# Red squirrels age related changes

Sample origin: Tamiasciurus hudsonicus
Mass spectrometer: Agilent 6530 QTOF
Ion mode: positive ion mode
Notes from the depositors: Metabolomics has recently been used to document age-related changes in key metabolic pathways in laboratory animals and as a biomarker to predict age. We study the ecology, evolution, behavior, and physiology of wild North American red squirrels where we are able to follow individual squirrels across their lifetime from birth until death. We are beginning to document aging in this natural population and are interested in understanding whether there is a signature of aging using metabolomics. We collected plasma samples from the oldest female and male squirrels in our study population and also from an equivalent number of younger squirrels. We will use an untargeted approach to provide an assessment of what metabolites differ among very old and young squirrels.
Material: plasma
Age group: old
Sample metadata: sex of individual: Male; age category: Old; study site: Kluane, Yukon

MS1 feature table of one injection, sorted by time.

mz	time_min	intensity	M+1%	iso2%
447.171	14.06	2.9e3	-	-
223.130	14.06	2.8e3	-	-
383.171	14.31	4.1e3	20	-
241.142	14.33	4.0e3	19	-
107.029	14.34	3.3e3	-	-
223.131	14.34	3.2e3	-	-
237.112	14.35	4.2e3	-	-
367.141	14.36	3.9e3	-	-
345.206	14.37	2.9e3	-	-
231.142	14.38	5.0e3	20	-
158.007	14.44	3.4e3	-	-
163.112	14.46	1.3e4	13	3
379.213	14.60	3.0e3	26	-
214.179	14.66	5.5e3	-	-
268.188	14.66	4.6e3	-	-
253.142	14.68	1.4e4	15	-
268.190	14.68	3.7e3	-	-
475.195	14.69	1.2e4	27	11
137.060	14.69	5.8e3	-	-
313.092	14.69	4.0e3	-	-
259.170	14.69	3.1e3	22	-
435.202	14.70	8.2e3	23	-
246.084	14.71	3.8e3	-	-
261.111	14.73	1.1e4	-	-
115.112	14.81	2.9e3	-	-
265.109	14.81	2.8e3	-	-
245.080	14.82	1.2e4	29	-
149.021	14.82	7.6e3	-	-
191.165	14.82	6.2e3	-	-
223.101	14.82	4.2e3	-	-
59.051	14.83	3.6e3	-	-
238.178	14.85	4.2e3	-	-
216.196	14.85	4.2e3	22	-
579.151	14.89	6.4e3	35	10
143.960	14.91	5.9e3	-	-
149.004	14.99	3.0e3	-	-
209.116	15.02	3.6e3	-	-
221.116	15.03	4.3e3	20	-
172.977	15.05	1.3e4	-	-
407.111	15.07	3.3e3	30	-
199.134	15.09	6.9e3	-	-
239.127	15.10	1.4e4	15	-
233.152	15.14	1.7e4	15	-
193.159	15.14	4.1e3	-	-
245.079	15.16	1.8e4	15	-
177.056	15.16	6.0e3	-	-
145.955	15.16	2.8e3	-	-
231.160	15.22	1.5e4	15	-
135.057	15.22	1.0e4	-	-
248.186	15.22	9.4e3	-	-
250.134	15.22	6.1e3	25	-
331.085	15.22	4.5e3	26	32
347.187	15.22	4.5e3	-	-
361.202	15.22	3.7e3	24	-
153.127	15.22	3.2e3	-	-
316.111	15.22	3.1e3	-	-
499.258	15.22	3.0e3	22	-
275.125	15.22	2.8e3	-	-
315.112	15.23	1.3e4	-	-
195.138	15.23	4.3e3	17	13
269.114	15.24	3.1e3	18	-
187.096	15.34	2.9e3	-	-
344.244	15.34	1.3e4	22	5
384.237	15.34	2.9e3	25	-
143.960	15.36	5.9e3	-	-
180.136	15.44	1.2e4	13	-
158.008	15.45	3.3e3	-	-
255.158	15.46	4.4e3	22	-
149.004	15.47	3.0e3	-	-
281.171	15.48	3.1e3	-	-
328.249	15.49	1.1e4	24	5
279.195	15.50	4.6e3	25	-
455.228	15.50	3.7e3	26	-
477.211	15.51	6.8e3	29	11
316.250	15.51	5.2e3	-	-
207.136	15.56	6.6e3	15	-
233.152	15.57	7.2e3	-	-
193.158	15.57	2.8e3	-	-
347.223	15.61	1.4e4	24	-
369.204	15.62	6.9e3	-	-
143.960	15.65	6.5e3	-	-
361.203	15.67	2.9e3	-	-
251.127	15.72	6.0e3	15	-
549.233	15.74	3.7e3	42	-
302.234	15.75	2.8e3	-	-
437.218	15.76	1.6e4	26	8
477.211	15.76	1.5e4	25	8
419.207	15.76	4.8e3	-	-
261.185	15.76	4.4e3	23	-
571.218	15.76	2.8e3	-	-
401.199	15.77	3.3e3	-	-
247.092	15.77	3.3e3	30	-
315.136	15.80	4.9e3	23	-
235.166	15.84	1.3e4	16	-
255.160	15.93	1.6e4	-	-
272.187	15.93	5.8e3	19	-
359.197	15.93	3.8e3	-	-
274.184	15.94	1.5e4	20	-
437.218	15.96	6.3e3	24	-
477.212	15.96	6.3e3	29	-
237.147	15.96	4.1e3	17	-
266.173	16.00	1.8e4	-	-
226.181	16.00	1.0e4	-	-
244.191	16.01	1.4e4	16	-
245.116	16.06	6.3e3	17	-
271.087	16.06	5.2e3	-	-
209.117	16.07	3.2e3	-	-
223.134	16.09	8.7e3	-	-
295.190	16.09	4.7e3	22	-
277.143	16.10	1.8e4	15	-
255.162	16.10	9.9e3	16	-
237.149	16.11	8.6e3	17	-
207.136	16.14	3.8e3	20	-
527.210	16.15	2.9e3	-	-
571.236	16.19	1.1e4	26	-
281.174	16.19	5.4e3	-	-
167.107	16.19	3.4e3	-	-
274.184	16.21	3.1e3	-	-
143.995	16.24	2.8e3	-	-
235.167	16.25	3.1e3	-	-
309.117	16.28	3.0e3	-	-
348.275	16.29	8.0e3	-	-
250.179	16.31	1.2e4	19	4
182.985	16.32	1.1e4	-	-
143.960	16.32	7.1e3	-	-
183.079	16.34	3.0e3	-	-
515.298	16.36	4.8e3	27	-
421.274	16.37	4.3e3	26	-
777.693	16.40	7.9e3	20	-
384.275	16.45	1.0e4	24	6
603.223	16.45	4.3e3	36	-
248.100	16.50	3.1e3	-	-
479.226	16.51	1.1e4	-	-
457.244	16.51	5.0e3	36	-
281.211	16.52	1.3e4	23	-
211.131	16.54	2.9e3	-	-
235.166	16.54	2.9e3	-	-
376.270	16.56	1.1e4	26	6
330.264	16.57	6.1e3	-	-
171.137	16.57	2.9e3	-	-
277.180	16.58	8.1e3	22	-
299.163	16.58	5.1e3	22	-
193.121	16.59	3.7e3	-	-
279.160	16.59	2.9e3	21	-
404.207	16.64	9.8e3	28	5
387.181	16.64	1.8e4	24	-
201.185	16.68	3.2e3	-	-
223.167	16.69	8.8e3	-	-
143.961	16.69	6.9e3	-	-
97.969	16.70	6.3e3	-	-
237.147	16.72	7.2e3	16	-
213.149	16.72	4.2e3	-	-
195.137	16.73	1.2e4	14	-
227.165	16.73	9.1e3	14	-
235.132	16.73	7.1e3	15	-
253.144	16.74	3.7e3	-	-
239.160	16.74	3.1e3	-	-
263.128	16.76	8.9e3	14	-
271.088	16.76	4.9e3	14	-
240.069	16.76	3.3e3	-	-
194.118	16.78	1.4e4	-	-
401.247	16.79	5.9e3	29	-
223.167	16.80	1.5e4	18	-
143.959	16.81	6.5e3	-	-
201.185	16.81	5.7e3	-	-
295.189	16.81	4.4e3	19	-
197.094	16.83	3.5e3	17	-
183.174	16.84	3.7e3	-	-
143.963	16.88	6.6e3	-	-
279.158	16.88	6.0e3	-	-
680.005	16.88	3.8e3	115	-
257.116	16.89	3.2e3	17	-
235.134	16.90	4.4e3	-	-
295.227	16.94	3.9e3	26	-
201.185	16.95	5.6e3	-	-
353.231	16.96	1.2e4	22	-
185.105	16.96	2.8e3	-	-
362.217	17.00	4.2e3	33	-
367.175	17.01	1.9e4	18	-
169.159	17.01	6.7e3	14	-
192.074	17.01	3.5e3	-	-
327.185	17.01	3.1e3	29	-
143.960	17.02	6.9e3	-	-
362.220	17.03	4.0e3	-	-
353.225	17.04	6.4e3	-	-
313.182	17.05	5.0e3	23	-
96.962	17.09	3.8e3	-	-
123.116	17.09	3.5e3	-	-
227.165	17.10	5.2e3	16	-
245.173	17.10	3.1e3	-	-
121.100	17.11	7.7e3	-	-
167.107	17.11	7.3e3	19	-
149.096	17.11	5.3e3	-	-
139.112	17.11	3.5e3	-	-
342.265	17.12	4.9e3	-	-
235.134	17.12	3.2e3	-	-
289.143	17.12	3.1e3	-	-
383.170	17.14	4.3e3	26	-
233.152	17.15	5.2e3	19	-
123.004	17.15	2.8e3	-	-
